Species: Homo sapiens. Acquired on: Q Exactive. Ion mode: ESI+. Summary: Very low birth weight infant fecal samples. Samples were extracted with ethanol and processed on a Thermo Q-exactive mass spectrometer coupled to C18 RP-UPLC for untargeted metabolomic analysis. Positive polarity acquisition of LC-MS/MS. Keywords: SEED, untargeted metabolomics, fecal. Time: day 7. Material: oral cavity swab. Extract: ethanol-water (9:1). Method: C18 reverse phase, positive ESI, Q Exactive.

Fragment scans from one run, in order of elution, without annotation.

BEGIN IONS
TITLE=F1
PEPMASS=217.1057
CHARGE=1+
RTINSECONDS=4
55.0549 4
84.9597 6
111.0441 11
149.0127 4
155.0705 21
173.0809 17
176.9339 4
193.9469 5
194.9437 86
217.1053 100
END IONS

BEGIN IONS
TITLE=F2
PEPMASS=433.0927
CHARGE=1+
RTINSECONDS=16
90.0550 10
165.0010 5
185.0421 20
203.0526 37
365.1058 100
366.1092 14
END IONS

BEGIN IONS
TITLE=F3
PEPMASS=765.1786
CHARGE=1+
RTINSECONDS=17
185.0421 9
203.0526 15
365.1057 100
366.1090 12
423.0641 10
END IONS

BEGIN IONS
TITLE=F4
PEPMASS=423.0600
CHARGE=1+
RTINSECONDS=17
80.9481 4
185.0421 21
203.0527 38
365.1058 100
366.1092 16
END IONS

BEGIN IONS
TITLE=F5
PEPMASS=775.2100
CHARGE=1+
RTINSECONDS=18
104.9924 18
135.0029 10
165.0135 10
185.0420 10
203.0531 16
270.9674 9
277.0000 13
365.1057 100
366.1086 12
387.0881 18
END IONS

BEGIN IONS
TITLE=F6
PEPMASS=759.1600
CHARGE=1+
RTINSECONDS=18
170.9965 23
201.0069 14
243.0175 20
261.0280 100
279.0384 26
291.0386 13
321.0492 32
381.0702 17
417.0473 45
441.0919 28
END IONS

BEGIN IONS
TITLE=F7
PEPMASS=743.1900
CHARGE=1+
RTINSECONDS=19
185.0296 7
245.0505 100
246.0523 18
257.0505 7
263.0607 7
275.0612 13
305.0712 10
365.0929 28
401.0700 20
425.1138 14
END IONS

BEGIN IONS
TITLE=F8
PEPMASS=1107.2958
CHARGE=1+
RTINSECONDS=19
185.0429 6
203.0529 9
365.1057 100
366.1097 12
423.0646 27
END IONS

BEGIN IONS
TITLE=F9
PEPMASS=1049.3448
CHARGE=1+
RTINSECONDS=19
185.0421 10
203.0528 16
245.0510 6
365.1057 100
366.1092 12
END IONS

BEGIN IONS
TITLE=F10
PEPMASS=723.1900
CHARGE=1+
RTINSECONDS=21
243.0183 8
261.0278 100
273.0266 11
279.0389 37
291.0382 8
321.0485 28
381.0739 42
441.0925 56
480.1111 8
700.8985 8
END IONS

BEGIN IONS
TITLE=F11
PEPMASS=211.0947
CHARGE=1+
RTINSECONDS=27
56.9653 5
87.0441 47
97.0648 9
105.0335 53
106.0369 5
126.0549 70
149.0598 100
150.0633 10
189.0074 7
211.0940 74
END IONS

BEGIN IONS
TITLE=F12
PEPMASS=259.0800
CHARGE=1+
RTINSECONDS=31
56.9653 9
99.0439 19
153.0549 6
155.0019 14
173.0122 100
191.0227 70
213.0434 7
219.0547 9
231.0546 8
259.0835 29
END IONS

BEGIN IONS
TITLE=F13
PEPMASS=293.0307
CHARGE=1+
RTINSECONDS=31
69.0702 7
99.0440 10
122.0597 19
161.0189 10
173.0121 22
177.0332 10
191.0230 11
194.9944 100
213.0046 57
293.0298 79
END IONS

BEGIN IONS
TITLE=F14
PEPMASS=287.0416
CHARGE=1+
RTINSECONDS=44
119.0853 5
124.9526 7
157.0836 100
158.0877 4
182.9942 14
199.0280 16
217.0383 7
241.0361 90
242.0405 6
259.0482 7
END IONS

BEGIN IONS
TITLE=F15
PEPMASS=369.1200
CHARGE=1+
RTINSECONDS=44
81.9929 5
87.0442 10
140.0680 33
143.9305 6
157.0842 12
163.8642 7
183.0339 6
207.0624 9
231.9746 6
369.1154 100
END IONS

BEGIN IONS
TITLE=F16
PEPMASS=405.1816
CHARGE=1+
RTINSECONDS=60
199.0640 38
217.0749 49
218.0782 6
227.0601 15
235.0844 6
245.0695 100
246.0727 10
263.0812 11
341.1626 9
359.1739 8
END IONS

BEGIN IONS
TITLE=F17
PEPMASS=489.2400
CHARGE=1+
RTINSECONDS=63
187.0277 25
205.0388 18
217.0754 6
311.1155 34
312.1177 5
329.1268 100
330.1305 16
END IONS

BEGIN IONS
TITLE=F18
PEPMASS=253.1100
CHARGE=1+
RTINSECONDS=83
87.0442 5
193.0836 100
194.0870 10
229.0386 9
END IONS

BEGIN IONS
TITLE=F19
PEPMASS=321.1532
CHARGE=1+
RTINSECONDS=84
95.0490 4
223.1336 6
303.1407 100
304.1448 15
321.1541 64
END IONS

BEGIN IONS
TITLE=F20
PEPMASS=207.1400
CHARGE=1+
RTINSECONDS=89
84.9598 100
102.9703 18
124.0839 12
125.9863 24
143.9969 46
149.0598 8
149.0961 25
155.1071 9
184.9694 16
207.1385 9
END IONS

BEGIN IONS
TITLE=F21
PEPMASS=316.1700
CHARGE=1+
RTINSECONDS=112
95.0493 6
99.0440 6
105.0336 19
149.0599 100
150.0632 14
END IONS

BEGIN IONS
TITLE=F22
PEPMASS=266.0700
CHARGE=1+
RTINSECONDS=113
99.0442 15
109.0648 12
173.0962 14
199.0642 46
217.0748 27
225.0432 16
243.0539 100
244.0579 11
249.1112 10
261.0645 31
END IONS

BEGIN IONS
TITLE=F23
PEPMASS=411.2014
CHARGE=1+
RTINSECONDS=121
81.0695 2
122.9073 2
140.0683 3
231.0535 3
255.0192 3
336.2494 2
349.1963 2
351.1767 8
393.1865 7
411.1960 100
END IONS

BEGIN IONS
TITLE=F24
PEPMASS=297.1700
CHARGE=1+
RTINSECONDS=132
87.0442 18
95.0493 15
99.0442 12
107.0857 11
109.0649 13
123.0801 11
232.9281 15
240.0824 12
275.0576 21
297.1668 100
END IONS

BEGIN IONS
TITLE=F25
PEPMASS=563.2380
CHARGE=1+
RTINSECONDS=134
227.0591 12
245.0695 40
263.0799 19
267.1564 6
301.0952 100
302.0986 14
319.1062 43
320.1102 6
563.2381 6
END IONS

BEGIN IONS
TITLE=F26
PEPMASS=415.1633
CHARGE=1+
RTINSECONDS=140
89.0598 7
133.0858 4
227.0590 28
245.0695 100
246.0729 10
263.0799 46
264.0834 5
415.1632 30
END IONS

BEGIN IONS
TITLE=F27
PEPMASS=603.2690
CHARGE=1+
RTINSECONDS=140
227.0589 19
245.0696 99
246.0728 9
263.0800 45
415.1640 100
416.1674 19
END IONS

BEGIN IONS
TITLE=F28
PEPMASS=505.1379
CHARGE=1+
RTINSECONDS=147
179.0014 14
197.0120 43
215.0226 11
249.0429 5
267.0536 78
268.0571 9
285.0639 15
295.0482 100
296.0515 13
313.0587 10
END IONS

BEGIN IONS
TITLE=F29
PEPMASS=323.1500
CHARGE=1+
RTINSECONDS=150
99.0441 5
107.0855 3
109.0646 3
123.0418 4
123.0804 5
135.0803 5
287.1634 4
305.1731 4
306.2051 4
323.1459 100
END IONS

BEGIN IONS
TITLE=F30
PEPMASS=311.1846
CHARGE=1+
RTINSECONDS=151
71.0494 44
93.0700 35
95.0856 39
99.0441 52
107.0855 49
123.0805 49
125.0961 66
127.1117 54
155.1066 43
311.1823 100
END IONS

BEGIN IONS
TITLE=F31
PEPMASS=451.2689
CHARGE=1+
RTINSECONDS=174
125.0961 7
225.1097 9
251.1254 18
309.1658 12
335.1827 91
336.1863 20
349.1983 8
377.1935 10
393.2254 30
451.2690 100
END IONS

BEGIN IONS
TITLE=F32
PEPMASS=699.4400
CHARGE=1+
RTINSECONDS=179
229.0747 13
247.0853 5
269.1058 12
333.1734 8
351.1851 11
369.1949 100
370.1983 18
387.2058 27
END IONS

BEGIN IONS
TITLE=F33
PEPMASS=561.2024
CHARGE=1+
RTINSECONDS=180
179.0015 13
197.0121 59
215.0227 17
277.0739 7
295.0847 51
296.0882 7
313.0952 10
323.0799 100
324.0833 15
341.0910 8
END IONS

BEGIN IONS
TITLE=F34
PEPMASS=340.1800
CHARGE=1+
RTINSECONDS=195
85.0650 8
99.0441 14
105.0336 16
113.0598 8
149.0598 100
150.0631 6
157.0861 18
END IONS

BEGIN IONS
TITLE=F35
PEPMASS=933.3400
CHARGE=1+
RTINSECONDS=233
149.0598 51
197.0121 50
215.0228 15
267.0537 40
327.0536 17
371.0808 36
451.0372 49
469.0479 28
619.2253 100
620.2277 32
END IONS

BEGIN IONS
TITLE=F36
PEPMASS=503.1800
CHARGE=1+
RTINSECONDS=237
59.0496 11
99.0442 4
105.0336 41
149.0599 100
150.0633 9
163.0756 30
193.0861 8
319.1541 13
END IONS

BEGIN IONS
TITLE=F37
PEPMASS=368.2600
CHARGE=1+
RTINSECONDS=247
101.0711 7
137.0000 100
155.0106 16
193.0627 8
211.0733 35
267.1355 19
277.2163 9
323.1982 25
324.2014 5
351.2535 5
END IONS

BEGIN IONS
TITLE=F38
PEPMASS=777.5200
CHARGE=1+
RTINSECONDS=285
133.0856 5
259.0344 5
315.0967 5
355.2821 100
356.2854 21
389.1695 5
445.2332 51
446.2360 8
END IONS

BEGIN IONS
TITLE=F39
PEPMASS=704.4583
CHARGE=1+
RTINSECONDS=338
179.0339 18
207.0290 12
223.0242 12
225.0396 30
251.0197 12
297.0236 100
298.0276 9
315.0341 55
371.0974 22
427.1602 15
END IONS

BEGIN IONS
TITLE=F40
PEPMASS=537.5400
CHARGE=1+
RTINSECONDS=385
167.0556 9
281.2948 32
282.2780 100
283.2819 20
299.0606 14
299.3043 26
300.0625 8
537.5343 8
END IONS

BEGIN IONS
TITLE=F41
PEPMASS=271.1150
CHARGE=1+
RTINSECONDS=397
64.9778 3
90.9765 4
124.0869 7
135.0028 20
148.0865 3
162.9979 25
184.8886 12
230.1403 65
231.1238 28
271.1153 100
END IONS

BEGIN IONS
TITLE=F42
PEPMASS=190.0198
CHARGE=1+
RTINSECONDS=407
87.9771 74
104.0083 100
105.0037 27
107.0605 17
121.9732 9
125.0710 15
148.0869 13
149.0825 7
172.0869 9
173.0815 6
END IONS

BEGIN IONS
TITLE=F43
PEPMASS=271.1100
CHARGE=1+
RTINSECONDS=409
90.9767 13
124.0867 12
135.0028 31
148.0873 5
149.0706 5
162.9978 34
184.8890 10
225.1103 5
230.1403 100
231.1246 44
END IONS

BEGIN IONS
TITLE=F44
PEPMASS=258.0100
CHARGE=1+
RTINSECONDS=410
80.9480 14
87.9771 100
90.9768 9
104.0083 72
105.0038 12
147.0141 15
148.0096 4
190.0198 24
END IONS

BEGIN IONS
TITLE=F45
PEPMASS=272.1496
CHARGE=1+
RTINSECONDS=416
64.9779 4
90.9766 6
124.0872 9
135.0027 14
148.0871 5
162.9979 15
230.1402 48
231.1238 23
232.0691 23
272.1499 100
END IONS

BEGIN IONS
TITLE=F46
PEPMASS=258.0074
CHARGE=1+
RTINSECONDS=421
80.9481 15
87.9771 100
90.9767 11
104.0083 74
105.0037 8
147.0142 19
148.0091 5
190.0199 23
END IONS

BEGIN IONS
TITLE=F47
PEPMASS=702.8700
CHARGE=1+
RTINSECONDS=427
59.0495 7
87.0441 4
90.9766 45
158.9642 63
226.9517 100
362.9254 7
END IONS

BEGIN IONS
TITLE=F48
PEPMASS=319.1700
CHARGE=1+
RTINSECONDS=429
64.9778 3
80.9481 4
82.9450 24
90.9766 3
95.1273 2
140.0603 2
184.8891 18
276.9124 2
308.7934 2
319.1665 100
END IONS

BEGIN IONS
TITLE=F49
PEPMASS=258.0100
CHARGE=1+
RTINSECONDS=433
80.9479 11
87.9771 100
90.9768 8
104.0083 74
105.0035 10
147.0139 15
155.9642 4
190.0201 27
END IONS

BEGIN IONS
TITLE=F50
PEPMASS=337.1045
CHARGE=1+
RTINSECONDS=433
90.9768 16
158.9642 11
172.0874 1
184.8883 1
226.9518 6
296.1508 1
337.1045 100
END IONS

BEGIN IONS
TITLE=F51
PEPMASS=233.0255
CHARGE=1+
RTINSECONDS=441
62.9821 5
83.0607 10
87.9771 63
104.0083 100
105.0037 28
147.0141 33
148.0095 6
148.0871 6
150.0658 17
190.0968 9
END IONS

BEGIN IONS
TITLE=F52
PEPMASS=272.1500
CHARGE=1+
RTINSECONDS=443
90.9765 6
124.0868 7
135.0029 17
148.0868 6
162.9979 17
230.1403 54
231.1236 26
231.1435 7
232.0686 14
272.1499 100
END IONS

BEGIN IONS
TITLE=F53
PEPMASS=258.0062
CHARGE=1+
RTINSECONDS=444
80.9480 9
87.9771 100
90.9767 7
104.0083 69
105.0035 12
120.9872 4
147.0141 17
148.0094 5
155.9644 4
190.0200 22
END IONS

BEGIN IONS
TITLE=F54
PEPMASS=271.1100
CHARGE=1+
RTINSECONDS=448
90.9765 9
124.0865 10
135.0029 43
148.0871 8
149.0707 10
162.9978 26
184.8888 10
230.1402 100
231.1238 42
END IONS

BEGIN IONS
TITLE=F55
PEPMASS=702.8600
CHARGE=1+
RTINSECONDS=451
90.9767 49
158.9642 56
226.9516 100
362.9259 13
END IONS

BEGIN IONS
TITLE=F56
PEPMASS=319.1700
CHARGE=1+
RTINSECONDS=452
64.9778 3
80.9477 8
82.9450 14
90.9766 2
121.8596 2
180.0010 2
182.8954 3
184.8889 23
221.7939 2
319.1662 100
END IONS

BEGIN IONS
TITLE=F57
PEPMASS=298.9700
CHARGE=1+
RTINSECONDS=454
87.0442 5
87.9771 15
89.0599 10
90.9767 33
104.0082 9
133.0863 7
162.9979 100
184.8892 23
190.0202 8
230.9855 9
END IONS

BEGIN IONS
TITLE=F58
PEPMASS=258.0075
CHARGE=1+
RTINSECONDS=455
80.9481 7
87.9771 100
90.9767 7
104.0083 71
105.0035 10
147.0141 15
148.0093 5
190.0199 21
END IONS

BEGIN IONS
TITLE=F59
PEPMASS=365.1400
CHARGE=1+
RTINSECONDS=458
64.9777 3
90.9767 53
91.9802 8
92.9809 3
158.9644 23
159.9681 12
160.9680 7
161.0186 7
226.9512 4
365.1361 100
END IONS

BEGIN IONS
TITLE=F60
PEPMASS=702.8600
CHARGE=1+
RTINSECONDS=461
90.9767 53
158.9642 59
226.9517 100
294.9386 4
362.9267 12
END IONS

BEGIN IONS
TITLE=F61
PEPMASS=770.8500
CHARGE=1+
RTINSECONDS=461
90.9767 49
158.9642 56
226.9516 100
362.9265 13
430.9140 5
END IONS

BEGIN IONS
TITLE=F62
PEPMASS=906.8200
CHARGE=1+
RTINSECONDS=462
90.9766 42
158.9641 50
226.9516 100
362.9264 15
430.9133 11
END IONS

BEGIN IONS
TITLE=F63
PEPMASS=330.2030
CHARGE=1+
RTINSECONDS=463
124.0870 78
148.0868 14
165.1135 64
166.0976 17
204.8727 16
207.1241 100
226.8776 25
244.8888 22
266.8731 46
284.8832 28
END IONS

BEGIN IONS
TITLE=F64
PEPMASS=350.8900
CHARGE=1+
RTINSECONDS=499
77.8701 6
88.9868 8
90.9767 100
149.0596 9
151.0963 11
232.9292 9
282.9045 13
311.7168 7
END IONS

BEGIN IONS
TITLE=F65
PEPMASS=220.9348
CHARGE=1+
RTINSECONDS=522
58.0656 28
90.9767 100
119.0493 23
135.0442 8
153.9801 4
163.0393 9
178.1225 26
END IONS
